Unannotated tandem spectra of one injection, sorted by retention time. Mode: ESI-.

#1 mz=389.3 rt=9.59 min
329.3 ... 100

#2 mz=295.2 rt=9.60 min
295.3 ... 100, 238.9 ... 15, 222.2 ... 19

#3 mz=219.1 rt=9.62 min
219.1 ... 100, 219.1 ... 32, 173.1 ... 22

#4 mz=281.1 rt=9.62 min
281.3 ... 100, 237.4 ... 12

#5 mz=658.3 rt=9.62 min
488.3 ... 89, 284.3 ... 100, 126.9 ... 93

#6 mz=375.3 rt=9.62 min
190.0 ... 100

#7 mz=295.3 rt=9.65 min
295.3 ... 100, 155.1 ... 2

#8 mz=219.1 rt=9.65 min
219.1 ... 100

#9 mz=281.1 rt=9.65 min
281.2 ... 100

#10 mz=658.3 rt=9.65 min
296.3 ... 32, 284.3 ... 43, 126.9 ... 100

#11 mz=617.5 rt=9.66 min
617.5 ... 39, 602.5 ... 53, 601.5 ... 100, 601.4 ... 20, 532.4 ... 56, 531.4 ... 65, 364.2 ... 68, 363.2 ... 54, 126.9 ... 28

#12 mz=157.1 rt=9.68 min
157.1 ... 100

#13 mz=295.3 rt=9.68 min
295.3 ... 100

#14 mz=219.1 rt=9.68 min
219.1 ... 100

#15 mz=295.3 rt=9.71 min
295.3 ... 100

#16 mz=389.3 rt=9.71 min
329.3 ... 77, 295.3 ... 100

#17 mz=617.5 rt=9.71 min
617.5 ... 33, 602.4 ... 28, 601.4 ... 76, 556.3 ... 23, 532.4 ... 33, 531.4 ... 100, 364.2 ... 29, 363.2 ... 93, 126.9 ... 26

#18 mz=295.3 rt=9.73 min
295.3 ... 3, 295.3 ... 100, 207.1 ... 2

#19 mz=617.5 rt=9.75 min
617.5 ... 31, 603.5 ... 30, 602.5 ... 37, 601.5 ... 79, 532.4 ... 66, 531.4 ... 70, 364.2 ... 38, 363.2 ... 100, 126.9 ... 43

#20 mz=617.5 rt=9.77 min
617.5 ... 39, 602.5 ... 26, 601.5 ... 91, 533.4 ... 16, 532.4 ... 34, 531.4 ... 69, 365.2 ... 15, 364.2 ... 33, 363.2 ... 100, 126.9 ... 13, 126.9 ... 34

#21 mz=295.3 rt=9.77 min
295.3 ... 100, 277.3 ... 4

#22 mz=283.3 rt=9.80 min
283.3 ... 100, 282.2 ... 12

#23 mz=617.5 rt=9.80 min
617.5 ... 43, 603.5 ... 32, 602.5 ... 42, 602.4 ... 43, 601.5 ... 98, 533.4 ... 27, 532.4 ... 32, 531.4 ... 100, 364.2 ... 23, 363.2 ... 91

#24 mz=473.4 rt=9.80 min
473.4 ... 100, 457.4 ... 19

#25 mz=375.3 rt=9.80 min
205.4 ... 100

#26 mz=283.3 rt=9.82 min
283.3 ... 100, 142.2 ... 16

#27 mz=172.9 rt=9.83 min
154.9 ... 100

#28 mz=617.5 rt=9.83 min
617.5 ... 23, 617.5 ... 19, 602.5 ... 34, 601.5 ... 74, 532.4 ... 22, 531.4 ... 100, 364.2 ... 22, 363.2 ... 94, 126.9 ... 29

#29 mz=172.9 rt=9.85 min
136.9 ... 100

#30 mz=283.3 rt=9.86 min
283.3 ... 100, 282.3 ... 18

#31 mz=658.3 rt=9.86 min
617.3 ... 23, 312.3 ... 44, 126.9 ... 100

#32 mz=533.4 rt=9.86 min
533.4 ... 12, 475.4 ... 6, 474.4 ... 41, 473.4 ... 100, 464.7 ... 6, 126.9 ... 31

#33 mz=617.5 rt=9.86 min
617.5 ... 34, 603.4 ... 14, 602.5 ... 72, 601.5 ... 98, 533.4 ... 13, 532.4 ... 37, 531.4 ... 100, 364.2 ... 19, 363.2 ... 83, 126.9 ... 40

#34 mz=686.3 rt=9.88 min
642.6 ... 57, 641.6 ... 85, 496.3 ... 31, 391.0 ... 29, 312.3 ... 100, 303.2 ... 24, 255.2 ... 26, 126.9 ... 50

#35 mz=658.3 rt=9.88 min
611.3 ... 55, 126.9 ... 100

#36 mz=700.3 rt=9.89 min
642.6 ... 30, 641.6 ... 78, 516.3 ... 31, 496.3 ... 15, 477.3 ... 9, 476.3 ... 23, 312.3 ... 100, 126.9 ... 13

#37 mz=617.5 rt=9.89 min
617.5 ... 33, 602.5 ... 36, 601.5 ... 86, 533.4 ... 30, 532.4 ... 47, 531.4 ... 77, 364.2 ... 58, 363.2 ... 100, 241.1 ... 19, 126.9 ... 85

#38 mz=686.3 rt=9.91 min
642.6 ... 12, 641.6 ... 58, 312.3 ... 100, 126.9 ... 30

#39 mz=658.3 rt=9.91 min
612.3 ... 31, 611.3 ... 39, 593.3 ... 39, 448.2 ... 34, 403.9 ... 35, 398.2 ... 37, 312.3 ... 29, 284.3 ... 58, 126.9 ... 100

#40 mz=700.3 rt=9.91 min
642.6 ... 10, 642.6 ... 7, 641.6 ... 23, 641.5 ... 8, 540.3 ... 4, 516.3 ... 18, 497.3 ... 7, 496.3 ... 10, 476.3 ... 12, 456.3 ... 11, 314.3 ... 6, 313.3 ... 20, 312.3 ... 100, 289.7 ... 5, 126.9 ... 10

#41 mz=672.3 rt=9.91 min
593.3 ... 23, 285.3 ... 61, 284.3 ... 100, 282.3 ... 21, 226.2 ... 21, 217.0 ... 20, 126.9 ... 25, 116.9 ... 56

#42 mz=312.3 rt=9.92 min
126.9 ... 100

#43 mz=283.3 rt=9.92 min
283.3 ... 100, 283.2 ... 1, 223.8 ... 1

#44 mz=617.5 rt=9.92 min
617.5 ... 52, 603.4 ... 11, 602.5 ... 66, 601.5 ... 59, 533.4 ... 10, 532.4 ... 27, 531.4 ... 73, 365.2 ... 10, 364.2 ... 46, 363.2 ... 100, 283.3 ... 14, 126.9 ... 12, 113.0 ... 10

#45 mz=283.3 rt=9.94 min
283.3 ... 1, 283.3 ... 100, 283.2 ... 1

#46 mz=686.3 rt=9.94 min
641.6 ... 52, 516.3 ... 22, 496.3 ... 34, 312.3 ... 100, 126.9 ... 37

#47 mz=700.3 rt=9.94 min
642.6 ... 7, 641.6 ... 22, 540.3 ... 4, 517.3 ... 6, 516.3 ... 8, 496.3 ... 18, 477.3 ... 4, 476.3 ... 15, 456.3 ... 4, 313.3 ... 34, 312.3 ... 100, 305.0 ... 6, 285.0 ... 5, 265.0 ... 5, 126.9 ... 5

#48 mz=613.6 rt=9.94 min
284.3 ... 17, 283.3 ... 100

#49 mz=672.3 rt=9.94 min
611.3 ... 16, 488.3 ... 33, 448.2 ... 17, 335.2 ... 15, 284.3 ... 100, 282.3 ... 27, 126.9 ... 17

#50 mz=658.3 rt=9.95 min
312.3 ... 36, 285.3 ... 33, 284.3 ... 37, 126.9 ... 100

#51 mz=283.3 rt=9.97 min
283.3 ... 100

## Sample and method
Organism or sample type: Asparagopsis taxiformis
Acquired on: Bruker timsTOF
This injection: material: gametophyte thalli; time: Summer; sampling year: 2021; fractiontype: D'; site: Bat galim
Data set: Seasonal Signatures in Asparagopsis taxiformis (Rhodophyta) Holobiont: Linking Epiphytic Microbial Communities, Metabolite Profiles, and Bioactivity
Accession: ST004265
